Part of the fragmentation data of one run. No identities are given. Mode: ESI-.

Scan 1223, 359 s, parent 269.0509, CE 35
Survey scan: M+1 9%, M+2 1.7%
88.9757 999
195.0843 63

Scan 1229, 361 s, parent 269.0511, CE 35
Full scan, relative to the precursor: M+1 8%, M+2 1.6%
88.9593 999
195.0504 29

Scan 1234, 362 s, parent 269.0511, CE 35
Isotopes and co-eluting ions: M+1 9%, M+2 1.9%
89.0023 999
195.0846 25

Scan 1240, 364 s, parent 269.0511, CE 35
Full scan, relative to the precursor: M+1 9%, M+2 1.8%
88.9521 999
195.0081 27

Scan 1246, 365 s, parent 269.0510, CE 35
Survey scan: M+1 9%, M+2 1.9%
88.9649 999
195.0090 30

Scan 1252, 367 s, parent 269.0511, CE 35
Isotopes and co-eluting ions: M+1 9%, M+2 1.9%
88.9600 999
195.1152 39

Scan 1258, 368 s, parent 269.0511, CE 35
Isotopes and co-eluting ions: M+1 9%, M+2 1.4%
88.9582 999
195.1601 30

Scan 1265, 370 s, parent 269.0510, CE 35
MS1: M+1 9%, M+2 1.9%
88.9546 999

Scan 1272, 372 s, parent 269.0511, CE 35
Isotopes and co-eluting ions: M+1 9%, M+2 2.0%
88.9550 999

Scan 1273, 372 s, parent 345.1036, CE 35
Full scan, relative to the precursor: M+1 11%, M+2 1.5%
164.9989 999
256.9941 38

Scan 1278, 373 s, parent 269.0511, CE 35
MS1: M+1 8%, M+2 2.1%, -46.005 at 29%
88.9860 999

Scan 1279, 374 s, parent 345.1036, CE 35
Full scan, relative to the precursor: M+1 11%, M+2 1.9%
165.0330 999
256.9285 67

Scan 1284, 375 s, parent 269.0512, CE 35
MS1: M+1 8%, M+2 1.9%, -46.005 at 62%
88.9770 999

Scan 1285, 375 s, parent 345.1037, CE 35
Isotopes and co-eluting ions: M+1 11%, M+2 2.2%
135.0950 28
165.0327 999
256.9769 103

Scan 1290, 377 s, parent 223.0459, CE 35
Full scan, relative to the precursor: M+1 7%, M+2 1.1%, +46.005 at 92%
125.0513 256
129.1415 31
143.1237 89
147.1271 79
205.0153 999

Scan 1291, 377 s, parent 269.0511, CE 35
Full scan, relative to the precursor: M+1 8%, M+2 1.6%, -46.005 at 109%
88.9613 999
179.0109 26

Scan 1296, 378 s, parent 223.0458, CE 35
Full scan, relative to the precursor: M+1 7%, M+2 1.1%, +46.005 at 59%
125.0699 255
129.0841 29
143.1022 98
147.0226 85
205.0154 999

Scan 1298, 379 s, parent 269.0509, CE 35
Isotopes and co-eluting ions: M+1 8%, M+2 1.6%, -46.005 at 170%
89.0828 999
179.1638 44

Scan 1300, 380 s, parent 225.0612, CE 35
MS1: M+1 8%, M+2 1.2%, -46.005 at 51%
89.0911 22
135.1369 53
179.0742 999
207.1102 70

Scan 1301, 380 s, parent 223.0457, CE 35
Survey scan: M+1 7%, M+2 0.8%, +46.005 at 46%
125.0271 250
129.0232 28
143.0008 88
147.0809 82
205.0534 999

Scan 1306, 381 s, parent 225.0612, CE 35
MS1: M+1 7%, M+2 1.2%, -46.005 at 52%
89.1008 25
135.1022 66
179.0059 999
207.1321 56

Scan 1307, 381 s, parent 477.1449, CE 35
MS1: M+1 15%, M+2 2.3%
135.1141 999

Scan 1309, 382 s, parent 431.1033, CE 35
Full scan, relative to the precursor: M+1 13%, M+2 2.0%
209.1839 26
220.9923 315
341.2016 999
342.2726 22
383.0945 34
387.1880 26
391.0719 32
400.9324 20
413.4644 26

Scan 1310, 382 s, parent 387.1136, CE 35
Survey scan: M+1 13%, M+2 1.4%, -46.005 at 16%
341.1202 999

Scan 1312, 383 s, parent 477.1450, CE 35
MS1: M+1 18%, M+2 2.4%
135.0660 999

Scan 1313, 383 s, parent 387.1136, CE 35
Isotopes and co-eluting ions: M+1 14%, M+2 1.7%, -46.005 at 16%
341.0980 999

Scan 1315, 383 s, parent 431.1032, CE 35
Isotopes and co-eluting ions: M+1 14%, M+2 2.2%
179.0349 52
221.0904 166
341.1557 999
342.1391 69
385.2025 24

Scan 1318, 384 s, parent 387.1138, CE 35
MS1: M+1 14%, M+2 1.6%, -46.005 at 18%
341.0407 999

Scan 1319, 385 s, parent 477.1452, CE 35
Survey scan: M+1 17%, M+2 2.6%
135.1212 999

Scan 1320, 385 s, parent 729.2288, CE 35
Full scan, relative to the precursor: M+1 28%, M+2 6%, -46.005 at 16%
384.9597 754
683.0264 999

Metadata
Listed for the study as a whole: Jatropha curcas, blank sample
Mass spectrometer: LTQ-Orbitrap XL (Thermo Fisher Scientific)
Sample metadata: organism: Jatropha curcas; dev stage: stage 4; tissue: fruit; isolate: KDRI2022_SE15_JC0004
Title: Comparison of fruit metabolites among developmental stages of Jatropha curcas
